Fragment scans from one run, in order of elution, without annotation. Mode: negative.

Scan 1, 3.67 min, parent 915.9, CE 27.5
#m/z (Th)  rel_int
871.4  70
897.7  110
898.8  42
906.7  999
907.5  185
908.2  38

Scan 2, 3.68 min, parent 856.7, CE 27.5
#m/z (Th)  rel_int
717.0  119
792.7  221
797.1  999
801.5  233
802.1  55
843.5  88

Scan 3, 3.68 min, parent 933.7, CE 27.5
#m/z (Th)  rel_int
539.2  106
591.3  121
637.3  137
681.5  260
682.2  134
701.2  119
709.8  999
710.6  879
758.4  85
759.3  96
767.5  106
833.6  110
916.6  117
924.6  258

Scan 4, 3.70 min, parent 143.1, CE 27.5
#m/z (Th)  rel_int
97.0  5
99.0  9
124.9  7
143.0  999

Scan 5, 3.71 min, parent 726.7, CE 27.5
#m/z (Th)  rel_int
483.8  42
674.3  41
695.8  96
696.5  75
700.1  49
702.6  34
706.9  188
707.9  59
711.3  999
713.0  31
715.4  72

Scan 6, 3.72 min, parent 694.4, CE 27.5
#m/z (Th)  rel_int
672.4  49
679.2  86
683.4  999
684.5  56

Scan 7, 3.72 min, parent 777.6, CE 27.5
#m/z (Th)  rel_int
709.5  35
717.0  92
726.0  120
757.5  162
758.2  49
761.6  233
762.3  999
764.1  61
766.6  66

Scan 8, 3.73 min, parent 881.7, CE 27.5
#m/z (Th)  rel_int
656.3  66
708.5  46
767.2  36
792.7  271
817.5  64
821.7  528
822.5  230
826.4  331
843.0  43
843.9  129
848.1  999
849.0  67
867.8  52
870.9  65

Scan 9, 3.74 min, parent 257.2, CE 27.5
#m/z (Th)  rel_int
195.2  472
196.3  73
239.2  999
240.2  130

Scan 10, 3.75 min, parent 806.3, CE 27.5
#m/z (Th)  rel_int
786.2  133
790.7  999
795.1  51

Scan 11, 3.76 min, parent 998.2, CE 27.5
#m/z (Th)  rel_int
710.1  115
719.4  163
745.4  289
746.1  307
764.9  77
765.6  128
773.9  999
774.6  688
822.8  117
831.7  153
897.6  129
979.7  88
988.5  159
989.2  95

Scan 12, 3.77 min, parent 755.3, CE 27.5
#m/z (Th)  rel_int
731.2  32
735.5  110
739.3  74
739.9  999
744.3  85

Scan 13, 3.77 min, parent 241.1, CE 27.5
#m/z (Th)  rel_int
198.0  999
199.0  147

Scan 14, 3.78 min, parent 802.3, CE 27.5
#m/z (Th)  rel_int
708.2  75
709.0  55
753.0  82
757.9  524
758.7  50
764.3  132
767.1  43
768.8  999
769.7  43
775.3  111
776.1  130
786.1  207
786.8  334
791.2  154

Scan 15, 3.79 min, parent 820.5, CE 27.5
#m/z (Th)  rel_int
447.4  55
465.2  999
466.3  211
468.3  228
487.5  55
674.5  112
761.2  59
775.7  553
798.9  72
802.4  459
803.3  376
804.0  77
807.7  119
808.4  88

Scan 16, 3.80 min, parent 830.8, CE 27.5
#m/z (Th)  rel_int
766.7  38
775.5  62
782.6  37
786.4  934
787.1  215
793.1  43
797.3  999
798.0  173
810.8  117
815.3  990
816.2  54
817.7  41
819.5  110
820.3  79

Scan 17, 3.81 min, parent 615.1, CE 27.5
#m/z (Th)  rel_int
423.4  75
487.4  32
570.4  77
577.0  71
581.7  999
599.4  574
601.4  96
603.6  126
604.4  35

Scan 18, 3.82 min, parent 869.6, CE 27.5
#m/z (Th)  rel_int
522.3  34
618.4  49
659.5  45
694.4  37
738.4  999
739.4  366

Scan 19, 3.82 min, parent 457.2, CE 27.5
#m/z (Th)  rel_int
299.1  41
311.2  61
313.2  163
343.1  191
344.3  58
345.2  999
346.2  238
375.2  510
376.4  176
377.2  882
378.3  185

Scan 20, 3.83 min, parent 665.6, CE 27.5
#m/z (Th)  rel_int
487.3  36
627.8  53
632.4  999
633.5  31
652.2  76

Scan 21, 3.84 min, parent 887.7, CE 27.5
#m/z (Th)  rel_int
487.4  173
496.3  63
795.3  47
800.9  111
825.6  412
826.6  53
833.5  102
837.5  168
843.5  999
865.8  92
870.0  454
871.5  90
872.2  44
875.7  259

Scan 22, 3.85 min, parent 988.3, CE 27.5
#m/z (Th)  rel_int
728.7  340
756.3  120
757.2  194
764.1  811
765.1  215
791.9  118
792.8  999
793.6  316
850.3  160
876.3  775
877.2  254
887.7  151
910.2  116
965.9  191

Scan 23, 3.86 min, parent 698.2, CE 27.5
#m/z (Th)  rel_int
421.9  70
423.4  82
431.8  44
441.7  100
654.0  56
663.2  679
664.4  64
672.4  42
674.9  92
677.9  63
678.9  87
682.7  999
683.5  113
687.5  99

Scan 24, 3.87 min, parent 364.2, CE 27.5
#m/z (Th)  rel_int
127.0  174
235.0  235
256.2  288
257.2  98
273.2  117
288.1  368
289.1  248
300.2  150
305.1  169
314.2  137
320.1  170
332.1  999
333.2  196
349.0  348

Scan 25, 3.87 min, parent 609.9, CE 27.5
#m/z (Th)  rel_int
550.5  56
563.4  71
580.5  41
587.7  106
588.6  86
590.0  104
591.2  320
594.0  937
594.9  464
595.5  42
596.8  999
597.8  400
599.1  106
600.1  285

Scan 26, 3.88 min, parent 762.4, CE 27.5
#m/z (Th)  rel_int
732.3  49
735.2  32
736.3  99
737.0  68
739.1  108
739.9  467
742.5  173
743.3  43
744.0  601
747.1  999
747.9  52
750.3  169
751.3  278
752.5  59

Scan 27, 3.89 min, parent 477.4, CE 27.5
#m/z (Th)  rel_int
314.1  41
391.3  999
392.3  195
415.3  731
416.4  180
459.3  480
460.4  93

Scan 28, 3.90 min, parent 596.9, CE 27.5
#m/z (Th)  rel_int
423.5  69
504.1  38
553.1  31
556.0  48
563.7  103
573.7  35
578.3  249
579.2  44
580.3  48
581.1  62
581.7  103
584.9  267
586.0  999

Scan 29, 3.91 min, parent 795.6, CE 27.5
#m/z (Th)  rel_int
717.2  242
727.1  207
755.3  390
756.1  850
757.1  204
759.3  283
765.4  602
771.5  538
774.2  239
775.4  571
780.1  999
781.3  567
783.6  242
785.9  440

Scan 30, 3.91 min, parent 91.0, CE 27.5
#m/z (Th)  rel_int
59.0  40
71.0  43
89.0  29
90.9  999

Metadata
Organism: Rattus norvegicus
Acquired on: Thermo Q Exactive Orbitrap
Method: negative mode, reversed phase C18-PFP
Material: brain tissue
This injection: chromatography: Reversed phase; ACE Excel 2 C18-PFP (100 x 2.1mm, 2um)
Project: Cocaine administration and withdrawal
